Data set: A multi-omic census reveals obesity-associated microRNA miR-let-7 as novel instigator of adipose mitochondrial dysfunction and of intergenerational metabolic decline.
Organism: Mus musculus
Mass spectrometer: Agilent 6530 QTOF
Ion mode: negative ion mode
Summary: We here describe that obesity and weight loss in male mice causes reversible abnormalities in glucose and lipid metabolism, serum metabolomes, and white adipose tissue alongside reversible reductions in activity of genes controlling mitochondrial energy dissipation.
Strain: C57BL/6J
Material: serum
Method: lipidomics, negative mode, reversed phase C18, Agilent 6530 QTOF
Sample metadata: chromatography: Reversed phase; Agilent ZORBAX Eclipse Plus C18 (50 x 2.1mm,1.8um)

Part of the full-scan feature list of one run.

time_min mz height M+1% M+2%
4.74 978.568 2.1e3 75 -
4.74 560.474 2.1e3 - -
4.75 1060.567 1.2e3 - -
4.75 951.576 1.2e3 81 -
4.76 659.513 2.6e3 - -
4.76 856.573 2.5e3 59 54
4.76 944.561 2.2e3 63 -
4.77 269.089 2.3e3 - -
4.77 740.537 1.3e3 - -
4.78 753.529 1.5e3 - -
4.78 249.151 1.3e3 - -
4.78 741.529 1.1e3 - -
4.79 155.001 3.0e3 - -
4.79 837.550 2.2e3 - -
4.79 135.030 2.1e3 - -
4.79 297.150 1.5e3 - -
4.79 660.516 1.3e3 - -
4.79 769.548 1.1e3 75 -
4.79 868.547 1.1e3 - -
4.79 746.576 2.4e3 - -
4.79 655.527 2.1e3 61 -
4.79 335.219 2.1e3 - -
4.79 817.558 1.9e3 - -
4.79 539.373 1.7e3 - -
4.79 361.130 1.5e3 - -
4.79 359.002 1.5e3 - -
4.79 221.006 1.3e3 - -
4.79 1478.869 1.2e3 81 -
4.79 321.215 1.2e3 - -
4.79 403.194 1.2e3 - -
4.79 625.485 1.1e3 - -
4.80 373.011 3.0e3 - -
4.80 101.022 2.7e3 - -
4.80 376.176 2.1e3 - -
4.80 118.971 2.0e3 - -
4.80 161.047 2.0e3 - -
4.80 620.997 1.9e3 - -
4.80 176.057 1.9e3 - -
4.80 186.039 1.8e3 - -
4.80 377.096 1.8e3 - -
4.80 210.040 1.7e3 - -
4.80 212.098 1.6e3 - -
4.80 485.282 1.6e3 - -
4.80 747.568 1.4e3 - -
4.80 447.206 1.3e3 - -
4.80 146.982 1.3e3 - -
4.80 581.444 1.3e3 - -
4.80 521.382 1.3e3 - -
4.80 776.570 1.3e3 - -
4.80 157.085 1.2e3 - -
4.80 391.182 1.2e3 - -
4.80 504.132 1.1e3 - -
4.81 335.035 3.1e3 - -
4.81 456.995 2.9e3 - -
4.81 551.031 2.9e3 - -
4.81 225.004 2.9e3 - -
4.81 538.998 2.6e3 - -
4.81 347.151 2.5e3 - -
4.81 387.220 2.4e3 - -
4.81 359.187 2.3e3 - -
4.81 483.141 2.3e3 - -
4.81 297.084 2.3e3 - -
4.81 363.250 2.2e3 - -
4.81 363.325 1.9e3 - -
4.81 339.199 1.9e3 - -
4.81 242.067 1.8e3 - -
4.81 529.293 1.7e3 - -
4.81 378.100 1.7e3 - -
4.81 485.277 1.5e3 - -
4.81 280.103 1.5e3 - -
4.81 447.036 1.5e3 - -
4.81 110.977 1.4e3 - -
4.81 169.015 1.4e3 - -
4.81 220.084 1.4e3 - -
4.81 185.042 1.3e3 - -
4.81 581.450 1.2e3 - -
4.81 240.980 1.2e3 - -
4.81 464.139 1.2e3 - -
4.81 296.098 1.1e3 - -
4.82 763.582 3.1e3 - -
4.82 151.000 3.0e3 - -
4.82 374.994 3.0e3 - -
4.82 387.215 2.7e3 - -
4.82 160.062 2.7e3 - -
4.82 373.203 2.7e3 - -
4.82 627.017 2.5e3 - -
4.82 139.007 2.5e3 - -
4.82 499.172 2.4e3 35 -
4.82 441.253 2.1e3 - -
4.82 365.033 2.1e3 - -
4.82 762.571 1.9e3 - -
4.82 234.977 1.9e3 - -
4.82 856.552 1.8e3 - -
4.82 884.563 1.8e3 - -
4.82 431.169 1.5e3 - -
4.82 435.176 1.5e3 - -
4.82 169.018 1.5e3 - -
4.82 134.048 1.5e3 - -
4.82 455.013 1.4e3 - -
4.82 115.033 1.3e3 - -
4.82 493.374 1.3e3 - -
4.82 403.121 1.3e3 - -
4.82 533.378 1.3e3 - -
4.82 156.030 1.3e3 - -
4.82 633.034 1.3e3 - -
4.82 200.055 1.3e3 - -
4.82 583.384 1.3e3 - -
4.82 261.059 1.2e3 - -
4.82 292.030 1.2e3 - -
4.82 913.715 1.2e3 - -
4.82 169.064 1.2e3 - -
4.83 430.157 2.9e3 - -
4.83 855.538 2.5e3 - -
4.83 762.509 2.4e3 - -
4.83 209.006 2.3e3 - -
4.83 300.011 2.2e3 - -
4.83 198.027 2.2e3 - -
4.83 401.235 2.2e3 - -
4.83 197.964 2.1e3 - -
4.83 381.229 2.1e3 - -
4.83 415.306 1.7e3 - -
4.83 365.266 1.7e3 - -
4.83 342.115 1.6e3 - -
4.83 130.945 1.5e3 - -
4.83 545.411 1.3e3 - -
4.83 173.041 1.2e3 - -
4.83 740.525 1.2e3 - -
4.83 363.141 1.1e3 - -
4.83 338.235 1.1e3 - -
4.83 198.076 1.1e3 - -
4.84 224.031 2.9e3 - -
4.84 970.571 2.8e3 - -
4.84 105.018 2.0e3 - -
4.84 128.034 1.8e3 - -
4.84 101.934 1.5e3 - -
4.84 795.532 1.5e3 - -
4.84 713.516 1.4e3 - -
4.84 579.413 1.3e3 - -
4.84 160.976 1.2e3 - -
4.84 403.006 1.2e3 - -
4.84 321.007 1.1e3 - -
4.84 173.078 1.1e3 - -
4.84 329.020 1.1e3 - -
4.84 875.563 1.4e3 - -
4.84 891.576 1.4e3 - -
4.84 220.083 1.4e3 - -
4.84 529.457 1.2e3 - -
4.84 545.418 1.1e3 - -
4.85 113.990 2.0e3 - -
4.85 223.140 1.8e3 - -
4.85 221.002 1.3e3 - -
4.85 100.041 1.3e3 - -
4.85 490.282 1.3e3 - -
4.85 1051.574 1.2e3 - -
4.86 797.538 2.1e3 61 -
4.87 1002.567 1.6e3 62 -
4.87 589.375 1.3e3 - -
4.88 475.211 2.2e3 - -
4.88 850.561 1.7e3 76 -
4.88 254.221 1.4e3 - -
4.88 382.009 1.2e3 - -
4.88 979.566 1.1e3 - -
4.89 253.142 1.2e3 - -
4.89 223.183 1.1e3 - -
4.90 954.565 2.9e3 - -
4.90 283.036 2.0e3 - -
4.90 267.232 1.2e3 - -
4.90 1030.558 1.2e3 - -
4.90 411.368 1.2e3 - -
4.91 826.559 3.0e3 - -
4.91 352.214 2.1e3 - -
4.91 383.175 1.2e3 - -
4.92 575.430 1.9e3 - -
4.92 351.326 1.6e3 - -
4.92 1036.567 1.5e3 - -
4.92 419.240 1.1e3 - -
4.93 1004.581 3.1e3 58 27
4.93 155.001 2.4e3 - -
4.93 766.534 1.9e3 49 -
4.93 955.569 1.4e3 - -
4.93 701.564 1.1e3 - -
4.94 827.564 1.7e3 - -
4.94 320.999 1.1e3 - -
4.94 780.559 1.5e3 - -
4.94 641.511 1.2e3 - -
4.94 998.566 1.1e3 73 -
4.94 203.028 1.1e3 - -
4.94 1162.564 1.1e3 53 -
4.95 744.561 2.0e3 50 -
4.95 1086.583 1.4e3 - -
4.95 998.557 1.1e3 72 -
4.96 224.026 3.1e3 - -
4.96 762.562 1.2e3 - -
4.97 389.290 2.0e3 - -
4.97 138.020 1.3e3 - -
4.98 499.170 1.4e3 - -
4.98 994.582 1.2e3 72 -
4.98 579.405 1.2e3 - -
4.98 1052.577 1.1e3 57 -
4.98 421.161 1.1e3 - -
